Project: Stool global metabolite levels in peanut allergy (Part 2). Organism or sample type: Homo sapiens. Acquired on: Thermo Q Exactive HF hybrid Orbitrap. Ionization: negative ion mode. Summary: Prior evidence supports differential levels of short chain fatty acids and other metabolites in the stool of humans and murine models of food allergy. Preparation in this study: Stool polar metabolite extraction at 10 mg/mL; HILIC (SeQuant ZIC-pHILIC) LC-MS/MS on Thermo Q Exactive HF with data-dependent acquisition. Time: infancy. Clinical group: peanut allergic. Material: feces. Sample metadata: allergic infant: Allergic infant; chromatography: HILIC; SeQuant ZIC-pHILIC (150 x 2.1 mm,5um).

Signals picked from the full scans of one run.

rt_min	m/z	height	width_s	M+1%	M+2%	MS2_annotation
10.95	251.0772	1.2e6	20	8	-	C9H15O8-
10.95	232.0827	4.9e5	16	10	-
10.95	71.0127	3.9e5	26	-	-
10.97	154.0614	3.5e6	17	3	-
10.97	163.0729	6.3e5	15	-	-
11.00	130.0502	6.2e5	12	-	-
11.02	189.0625	6.6e6	15	3	-
11.02	191.0557	2.2e6	20	4	-
11.02	146.0563	1.9e6	13	2	-
11.02	103.0503	1.2e6	13	-	-
11.08	218.0668	3.4e6	17	5	-
11.08	318.0960	1.0e6	12	7	-
11.12	165.0187	6.5e6	15	5	-
11.12	162.0767	7.4e5	15	7	-
11.12	294.0832	6.3e5	18	10	-
11.12	130.0614	5.4e5	12	-	-
11.12	121.0287	4.8e5	17	5	-
11.15	262.1046	5.6e6	18	6	-
11.15	207.0507	2.0e6	14	4	-
11.15	216.0511	7.2e5	15	5	-
11.15	293.0990	4.1e5	16	-	-
11.20	88.0393	7.1e6	18	1	-
11.20	257.0779	1.7e6	14	7	2	C10H13N2O6-
11.20	225.0613	1.2e6	16	-	-
11.25	113.0235	8.9e5	20	-	-
11.25	242.0516	5.0e5	15	5	-
11.28	413.1303	2.0e6	17	15	3
11.28	193.0349	1.2e6	17	5	-
11.28	71.0127	5.6e5	19	-	-
11.30	228.0181	1.0e6	11	4	-
11.32	266.0880	5.3e5	17	9	-
11.35	286.0603	7.6e5	47	10	-
11.35	205.0350	7.1e5	13	8	-
11.38	188.0560	3.3e7	15	7	1
11.38	161.0448	2.0e7	17	5	1
11.43	210.0405	2.4e6	16	5	-
11.43	124.0064	2.0e6	12	-	-
11.46	209.0452	8.0e5	15	-	-
11.48	243.0622	3.6e6	13	6	1	C9H11N2O6-
11.48	343.1247	2.9e6	18	9	2
11.51	145.0611	2.6e6	15	3	-
11.53	187.1084	1.4e6	13	5	-
11.56	239.0772	3.1e6	16	4	-
11.60	340.1248	4.1e5	23	16	-
11.63	177.0398	3.0e6	15	4	-
11.63	173.0562	9.2e5	14	5	-
11.63	250.0930	4.6e5	15	11	-
11.70	240.0513	2.7e7	16	9	-
11.70	256.1302	4.8e5	16	13	-
11.74	146.0450	1.1e8	16	6	1
11.74	152.0589	6.8e5	14	-	-
11.74	78.9579	6.2e5	16	-	-
11.74	277.0925	5.4e5	15	25	-
11.76	110.9842	6.1e6	18	-	-
11.76	128.0344	2.2e6	14	3	-
11.76	168.0272	1.7e6	18	4	-
11.76	146.0130	1.2e6	11	5	-
11.76	276.0724	5.8e5	14	11	-
11.76	315.0810	5.3e5	14	13	-
11.76	173.0928	4.9e5	17	-	-
11.76	258.0384	3.9e5	14	-	-
11.79	262.1045	5.9e6	15	5	-
11.79	146.0769	9.3e5	19	-	-
11.79	555.1928	5.2e5	13	22	4
11.79	409.1576	5.2e5	11	15	-
11.79	357.1035	4.7e5	16	16	-
11.79	250.0578	4.6e5	13	10	-
11.81	102.0550	2.4e6	22	2	-
11.81	290.0704	8.7e5	13	14	3
11.84	174.0401	3.4e7	15	5	-
11.90	243.0621	1.6e6	14	7	-
11.90	191.0556	1.2e6	16	-	-
11.90	186.0402	1.2e6	13	5	-
11.92	131.0340	2.4e7	13	3	-
11.92	87.0440	6.6e5	13	-	-
11.95	116.0706	1.8e7	14	3	-
11.95	265.1336	4.9e5	13	8	-
11.95	264.9773	4.0e5	8	-	-
11.95	111.0079	3.9e5	17	-	-
11.98	265.0567	5.7e7	17	10	1
11.98	161.0448	3.2e6	17	4	-
12.00	132.0293	2.5e7	14	3	-
12.00	137.0399	8.2e5	9	-	-
12.00	294.0831	7.7e5	26	8	-
12.03	264.9795	4.4e5	9	12	-
12.05	264.1092	3.4e6	12	7	1
12.05	308.0988	9.6e5	16	12	-
12.10	74.0236	4.8e5	12	-	-
12.13	214.0483	2.5e6	14	3	-
12.13	228.1715	1.2e6	18	8	-
12.13	202.0353	1.0e6	12	7	-
12.15	73.0284	1.3e6	25	2	-
12.15	104.0343	1.1e6	12	-	-
12.18	116.9276	1.2e6	11	-	-
12.18	233.0300	7.4e5	6	-	-
12.18	128.0345	4.8e5	9	-	-
12.18	173.0087	4.2e5	15	-	-
12.20	211.0245	1.5e6	12	5	-
12.23	204.0509	4.8e5	14	7	-
12.25	343.1244	7.7e5	16	-	-
12.25	193.0348	4.9e5	16	5	-
12.28	229.0462	4.3e5	13	6	-
12.30	131.0817	1.4e6	12	2	2
12.33	174.0877	9.8e6	13	3	-
12.35	129.0184	3.0e6	13	3	-
12.35	147.0607	7.6e5	12	4	-
12.35	117.0409	4.4e5	13	-	-
12.35	146.9978	4.4e5	14	8	-
12.37	147.0290	6.7e7	14	5	1
12.37	117.0183	3.8e7	13	2	-
12.45	103.0027	7.4e5	7	-	-
12.47	149.0084	7.2e5	15	-	-
12.49	191.0192	2.2e8	15	7	1
12.49	112.9869	5.9e6	17	-	-
12.49	341.1088	1.5e6	15	10	-
12.49	130.9978	8.0e5	14	-	-
12.51	177.0399	3.5e6	16	5	-
12.51	87.0077	2.5e6	14	-	-
12.51	383.0465	6.2e5	12	22	-
12.54	190.9710	2.0e6	15	7	-
12.63	191.0682	9.3e5	11	-	-
12.63	190.9730	9.0e5	13	-	-
12.67	173.0086	1.7e6	13	4	-
12.73	145.0134	6.2e6	14	3	1
12.73	101.0234	1.1e6	14	-	-
12.84	178.0716	6.3e5	17	4	-
12.95	103.0026	4.1e6	15	1	-
13.00	277.0567	3.2e6	15	7	1
13.06	154.9979	5.4e5	11	4	-
13.13	133.0405	5.2e5	4	6	6
13.13	132.9848	4.0e5	6	9	-
13.15	163.0240	1.8e6	10	3	-
13.20	133.0133	6.0e7	14	5	1
13.20	115.0026	2.6e6	14	2	-
13.22	276.0726	5.4e5	22	9	-
13.24	327.0836	1.5e6	13	9	2
13.26	132.9863	5.0e5	13	-	-
13.28	487.1672	4.1e5	27	19	-
13.32	193.0349	3.8e6	32	4	1
13.45	264.0548	5.1e5	12	-	-
13.48	247.0460	3.8e6	14	6	1
13.48	179.0556	1.6e6	18	-	-
13.50	217.0351	1.3e6	12	4	-	C8H9O7-
13.53	185.0086	3.4e6	15	5	1
13.53	139.0028	8.4e5	12	3	-
13.53	69.0335	4.7e5	12	2	-
13.55	277.0566	1.1e6	12	5	1
13.61	306.0833	7.9e6	14	10	1
13.61	182.9964	2.8e6	14	3	2
13.66	230.0305	2.8e6	13	5	1
13.79	244.1667	1.2e6	23	8	-
13.79	213.0072	9.6e5	24	3	-
13.82	205.0714	4.4e5	20	5	-
13.82	633.2251	4.3e5	23	21	-
13.84	285.1319	6.1e5	12	6	-
13.89	157.1339	1.2e6	24	5	-
14.04	205.0351	1.2e6	20	-	-	2-methylcitrate, C7H10O7 [M-H]-
14.15	469.2044	1.5e6	19	12	2	C18H33N2O12-
14.22	149.0083	7.7e6	14	3	1
14.22	203.0557	4.0e5	11	4	-
14.31	233.0666	9.4e5	14	5	1
14.47	236.0234	6.3e6	14	6	3
14.60	210.1245	4.6e5	26	8	-
14.79	259.0130	2.0e6	13	4	2
14.81	233.0666	1.9e6	8	5	-
14.86	88.9870	1.7e6	16	1	-
14.86	278.0340	5.1e5	8	6	3
14.88	209.0299	4.6e5	8	-	-
14.93	138.9697	1.7e6	9	1	-
14.95	96.9590	2.0e7	13	0	5
14.95	194.9269	6.0e6	9	-	-
14.95	118.9411	7.9e5	16	-	-
14.97	216.9090	4.2e5	15	-	-
15.06	191.0192	2.4e7	13	6	1
15.06	143.1181	3.4e6	26	4	-
15.06	111.0078	3.9e5	10	-	-
15.08	173.0085	2.7e6	11	4	-
15.10	189.0402	5.0e5	9	5	-
15.21	205.0349	2.2e6	15	-	-	C7H9O7-
15.25	175.0664	7.9e5	13	7	-
15.27	174.9820	7.1e5	9	7	-
15.31	175.0242	7.4e7	18	7	1
15.31	157.0135	4.4e6	18	4	1
15.34	197.0062	4.9e5	15	6	-
15.36	175.0667	6.7e5	11	-	-
15.36	174.9832	6.7e5	10	6	-
15.61	131.0340	1.0e6	14	-	-
15.77	129.1024	2.6e6	27	3	-
15.95	307.1513	1.1e6	39	-	-	C12H23N2O7-
16.32	237.0074	5.6e5	13	4	2
16.99	180.0872	6.3e5	34	-	-
17.13	136.0759	9.8e5	51	4	-
17.35	320.0626	2.4e6	14	8	1	C11H14NO10-
17.35	159.5268	7.8e5	13	-	-
17.59	131.0817	1.2e6	22	3	1
18.02	244.1666	6.3e5	22	6	-
19.31	145.0973	5.9e6	20	5	-
19.42	146.9651	5.3e5	221	-	-
20.37	173.1037	1.1e6	27	-	-
20.46	183.1121	4.7e5	23	-	-
26.32	100.9845	8.3e6	43	0	-
26.32	144.9745	4.5e6	43	1	-
26.32	122.9665	2.4e6	29	-	-
26.32	162.9593	1.5e6	26	0	-
26.34	166.9566	2.8e6	29	1	1
26.34	188.9388	1.8e6	27	-	-
26.34	184.9674	1.5e6	29	-	-
26.34	228.9316	8.9e5	31	2	-
26.34	400.8677	4.2e5	43	-	-
26.34	294.9034	4.0e5	50	-	-
26.36	80.0107	4.3e5	33	-	-
27.64	182.9307	1.4e6	40	-	-
27.64	138.9406	8.4e5	43	-	-
27.75	198.9047	6.1e6	25	-	-
27.75	139.9746	5.6e6	31	-	-
27.75	72.9686	2.1e6	17	-	-
27.77	160.9486	1.7e7	32	2	7
27.77	116.9585	1.5e7	32	1	6
27.77	236.8609	4.2e6	22	1	14
27.77	95.9846	3.4e6	32	1	-
27.77	154.9146	2.2e6	23	-	-
27.77	260.9056	2.0e6	23	3	11
27.77	220.8868	1.4e6	29	2	10
27.77	298.8614	8.9e5	19	3	15
27.77	336.8173	7.7e5	19	4	24
27.77	200.9028	6.3e5	24	3	-
27.77	216.9154	5.1e5	19	3	11
